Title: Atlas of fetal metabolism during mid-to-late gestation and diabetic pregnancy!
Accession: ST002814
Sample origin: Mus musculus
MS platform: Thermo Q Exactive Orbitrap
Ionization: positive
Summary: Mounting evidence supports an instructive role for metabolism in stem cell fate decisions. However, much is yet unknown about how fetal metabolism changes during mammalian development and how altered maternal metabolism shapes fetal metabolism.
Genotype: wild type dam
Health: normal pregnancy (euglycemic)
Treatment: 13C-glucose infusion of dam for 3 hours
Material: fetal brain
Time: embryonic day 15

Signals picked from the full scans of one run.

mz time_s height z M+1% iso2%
389.1311 546 1.2e5 1 12 -
122.0813 546 8.4e4 - - -
617.9478 546 7.5e4 - - -
379.9356 546 6.5e4 - - -
618.1983 546 6.2e4 - - -
299.9695 546 6.2e4 - - -
282.1001 546 6.1e4 - - -
181.0706 546 4.3e4 - - -
706.0824 546 4.0e4 - - -
261.9848 546 3.7e4 - - -
132.1019 546 3.6e4 - - -
285.1205 546 3.4e4 - - -
405.0652 546 3.3e4 - - -
457.9250 546 3.2e4 - - -
408.0755 546 2.9e4 - - -
179.9821 546 2.5e4 - - -
301.0701 546 2.3e4 - - -
203.0828 546 2.1e4 - - -
617.6967 546 2.0e4 - - -
276.0741 546 2.0e4 - - -
333.0860 546 1.9e4 - - -
549.3989 546 1.9e4 - - -
359.9614 546 1.8e4 - - -
233.0588 546 1.6e4 - - -
116.0110 546 1.6e4 - - -
135.0481 546 1.5e4 - - -
182.0812 546 1.4e4 - - -
164.0553 546 1.4e4 - - -
173.0807 546 1.4e4 - - -
120.9662 546 1.2e4 - - -
166.0974 546 1.2e4 - - -
216.0630 546 1.0e4 - - -
205.0818 549 1.3e5 - - -
588.0858 549 1.1e5 - - -
459.9015 549 5.4e4 - - -
212.0529 549 4.4e4 - - -
212.1114 549 3.5e4 - - -
202.9771 549 3.1e4 - - -
353.9198 549 2.8e4 - - -
109.0287 549 2.8e4 - - -
705.9393 549 2.7e4 - - -
198.0246 549 2.7e4 - - -
686.0617 549 2.7e4 - - -
207.0053 549 2.5e4 - - -
304.0593 549 2.5e4 - - -
284.1335 549 1.9e4 - - -
416.8593 549 1.9e4 - - -
386.1459 549 1.6e4 - - -
198.1122 549 1.6e4 - - -
161.1283 549 1.5e4 - - -
260.0439 549 1.3e4 - - -
243.0261 552 2.0e5 1 26 15
278.0631 552 1.9e5 1 20 17
212.0151 552 1.4e5 - - -
198.0762 552 1.3e5 1 12 -
74.0971 552 5.2e4 - - -
215.1023 552 4.6e4 - - -
152.0705 552 4.4e4 - - -
618.3240 552 4.0e4 - - -
469.0489 552 3.9e4 - - -
246.0363 552 3.9e4 - - -
284.0831 552 3.8e4 - - -
545.0436 552 3.6e4 - - -
562.1539 552 3.5e4 - - -
249.0462 552 3.2e4 - - -
414.8835 552 3.1e4 - - -
336.8936 552 3.0e4 - - -
278.9093 552 3.0e4 - - -
433.8859 552 2.3e4 - - -
336.0684 552 2.2e4 - - -
512.9480 552 2.0e4 - - -
244.1175 552 1.9e4 - - -
104.0437 552 1.9e4 - - -
193.1334 552 1.9e4 - - -
247.0396 552 1.8e4 - - -
398.9933 552 1.8e4 - - -
430.8608 552 1.6e4 - - -
346.0401 552 1.5e4 - - -
224.1281 552 1.3e4 - - -
496.9701 552 1.3e4 - - -
280.1622 552 1.1e4 - - -
273.9539 552 1.1e4 - - -
235.1172 552 1.1e4 - - -
212.0122 555 1.7e5 - - -
283.0185 555 1.3e5 1 24 19
114.0916 555 9.3e4 - - -
133.1246 555 8.7e4 - - -
264.0468 555 7.3e4 - - -
267.0566 555 6.7e4 - - -
171.0052 555 4.5e4 - - -
256.9274 555 4.3e4 - - -
228.1228 555 3.9e4 - - -
257.1525 555 3.9e4 - - -
432.0658 555 2.9e4 - - -
289.0382 555 2.7e4 - - -
265.0501 555 2.6e4 - - -
286.0284 555 2.4e4 - - -
358.8752 555 2.3e4 - - -
332.0529 555 1.9e4 - - -
193.9880 555 1.9e4 - - -
290.0631 555 1.9e4 - - -
166.0862 555 1.7e4 - - -
706.5115 555 1.7e4 - - -
287.0326 555 1.7e4 - - -
266.0532 555 1.6e4 - - -
298.9925 555 1.6e4 - - -
150.0582 555 1.1e4 - - -
325.1430 555 1.1e4 - - -
171.0539 555 1.0e4 - - -
273.0365 558 1.4e5 - - -
308.0752 558 6.9e4 1 28 -
274.0399 558 6.2e4 - - -
275.0432 558 5.5e4 - - -
219.0051 558 5.5e4 - - -
313.0287 558 4.8e4 - - -
176.9614 558 4.5e4 - - -
276.0466 558 4.5e4 - - -
237.0156 558 4.0e4 - - -
291.0469 558 3.8e4 - - -
277.0500 558 3.6e4 - - -
240.9247 558 3.0e4 - - -
104.0783 558 3.0e4 - - -
221.0116 558 2.6e4 - - -
315.0355 558 2.5e4 - - -
314.0321 558 2.4e4 - - -
220.0082 558 2.2e4 - - -
316.0390 558 2.1e4 - - -
222.0150 558 2.0e4 - - -
238.0190 558 1.6e4 - - -
292.0504 558 1.5e4 - - -
278.0538 558 1.4e4 - - -
294.0570 558 1.3e4 - - -
293.0538 558 1.2e4 - - -
291.0660 558 1.0e4 - - -
140.9950 558 9.0e3 - - -
205.1546 562 1.7e5 1 11 -
231.0108 562 4.5e4 - - -
303.0468 562 3.6e4 - - -
347.1664 562 2.5e4 - - -
321.0573 562 2.3e4 - - -
198.9432 562 1.9e4 - - -
104.1352 565 1.3e5 - - -
665.0380 565 2.8e4 - - -
706.3685 565 2.7e4 - - -
213.1807 565 1.1e4 - - -
337.1711 565 1.0e4 - - -
586.0943 568 1.1e5 - - -
587.0977 568 1.1e5 1 46 -
590.1079 568 7.5e4 1 18 -
589.1047 568 3.8e4 - - -
589.0430 568 3.4e4 - - -
104.1236 568 2.5e4 - - -
502.9853 568 2.3e4 - - -
428.0785 568 2.2e4 - - -
596.0610 568 2.1e4 - - -
346.1242 568 1.9e4 - - -
319.1604 568 1.8e4 - - -
205.1181 568 1.6e4 - - -
595.9354 568 1.2e4 - - -
567.0615 568 1.2e4 - - -
168.1230 568 9.3e3 - - -
104.0955 571 1.7e5 - - -
104.1115 571 1.4e5 - - -
104.1032 571 1.0e5 - - -
104.1125 571 6.7e4 - - -
605.9785 571 6.0e4 - - -
104.1159 571 5.6e4 - - -
226.0555 571 5.2e4 - - -
649.0208 571 4.3e4 - - -
725.9243 571 3.8e4 1 36 -
212.1181 571 2.9e4 - - -
148.0966 571 2.6e4 - - -
426.9905 571 2.6e4 - - -
596.3111 571 2.2e4 - - -
719.0890 571 1.7e4 - - -
647.9345 571 1.3e4 - - -
366.0958 571 1.1e4 - - -
627.9474 574 8.4e4 1 22 17
529.9861 574 8.1e4 - - -
912.0034 574 3.3e4 - - -
567.9685 574 2.5e4 - - -
618.4490 574 2.4e4 - - -
513.0190 574 2.1e4 - - -
643.9260 574 1.9e4 - - -
545.9488 574 1.7e4 - - -
681.3554 574 1.6e4 - - -
649.9306 574 1.4e4 - - -
97.0281 574 1.3e4 - - -
212.1741 577 1.1e5 - - -
546.9982 577 7.4e4 1 23 -
104.1218 577 6.0e4 - - -
586.9754 577 5.2e4 - - -
104.1143 577 5.1e4 - - -
97.9917 577 5.1e4 - - -
240.1419 577 5.1e4 - - -
551.9509 577 3.0e4 - - -
596.1857 577 2.8e4 - - -
538.0829 577 2.7e4 - - -
508.0415 577 2.6e4 - - -
681.2109 577 2.2e4 - - -
